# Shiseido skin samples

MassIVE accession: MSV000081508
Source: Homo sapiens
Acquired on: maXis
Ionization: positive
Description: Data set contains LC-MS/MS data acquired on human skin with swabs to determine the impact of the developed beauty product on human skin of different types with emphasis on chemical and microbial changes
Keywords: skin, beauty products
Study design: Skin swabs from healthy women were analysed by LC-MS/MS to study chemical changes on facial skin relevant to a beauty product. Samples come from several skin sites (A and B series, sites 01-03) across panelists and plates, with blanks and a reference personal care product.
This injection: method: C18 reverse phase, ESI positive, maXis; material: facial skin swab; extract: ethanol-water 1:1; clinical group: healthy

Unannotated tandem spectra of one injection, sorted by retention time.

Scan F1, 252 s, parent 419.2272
**TALL (> 50 %)** 158.092, 183.104, 210.083, 301.152, 304.071, 319.838, 330.878, 359.204, 363.207
**MEDIUM (15–50 %)** 117.071, 293.894, 296.106, 325.157, 413.117

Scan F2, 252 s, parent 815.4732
**TALL (> 50 %)** 184.084, 187.107, 237.144, 283.061, 306.096, 325.113, 339.121, 488.117, 577.089, 681.963, 733.991, 736.908, 770.916, 812.563

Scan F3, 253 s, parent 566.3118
**TALL (> 50 %)** 103.073, 133.084, 141.091, 177.109, 232.116, 421.047, 563.362, 564.334
**MEDIUM (15–50 %)** 85.060, 117.091, 241.119, 266.096, 325.168, 375.072

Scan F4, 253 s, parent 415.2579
**TALL (> 50 %)** 103.073, 117.089, 133.084, 147.100, 279.171, 368.882
**MEDIUM (15–50 %)** 89.061, 95.055, 118.094, 129.099, 167.072, 228.148, 239.089, 371.119

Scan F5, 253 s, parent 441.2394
**TALL (> 50 %)** 103.073, 104.076, 121.096, 135.123, 173.100, 178.112, 268.157, 287.114, 352.787, 382.865, 423.282, 429.853, 438.753, 439.237

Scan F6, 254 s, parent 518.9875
**TALL (> 50 %)** 498.498, 507.501
**MEDIUM (15–50 %)** 99.086, 105.037, 177.112, 207.078, 236.136, 250.115, 255.098, 275.123, 451.489, 508.510, 517.240, 517.320

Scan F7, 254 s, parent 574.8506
**TALL (> 50 %)** 103.076, 147.101, 161.115, 173.011, 173.094, 191.133, 235.153, 289.161, 355.110, 377.113, 442.036, 465.840, 498.975, 573.345

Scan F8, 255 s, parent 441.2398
**TALL (> 50 %)** 133.086, 177.108, 207.142, 393.948
**MEDIUM (15–50 %)** 103.077, 253.158, 258.083, 282.098, 292.111, 324.851, 356.655, 373.220, 427.777, 438.748

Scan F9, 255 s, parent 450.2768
**TALL (> 50 %)** 103.074, 117.092, 133.087, 147.102, 448.773
**MEDIUM (15–50 %)** 89.060, 129.052, 171.103, 177.088, 243.122, 353.039, 395.072, 426.885, 448.247

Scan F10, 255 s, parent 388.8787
**TALL (> 50 %)** 370.876, 387.130
**MEDIUM (15–50 %)** 181.082, 201.025, 275.130, 283.098, 292.916, 299.133, 308.897, 316.848, 337.105, 352.870, 368.889, 386.974

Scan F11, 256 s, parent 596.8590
**TALL (> 50 %)** 540.936, 549.368, 595.353
**MEDIUM (15–50 %)** 137.060, 147.037, 189.108, 200.103, 222.129, 227.072, 397.661, 431.282, 450.033, 561.179, 562.939

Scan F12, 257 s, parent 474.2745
**TALL (> 50 %)** 103.073, 117.091, 161.113, 472.208
**MEDIUM (15–50 %)** 147.098, 177.123, 187.060, 202.109, 215.129, 245.066, 301.096, 323.189, 361.188, 419.252
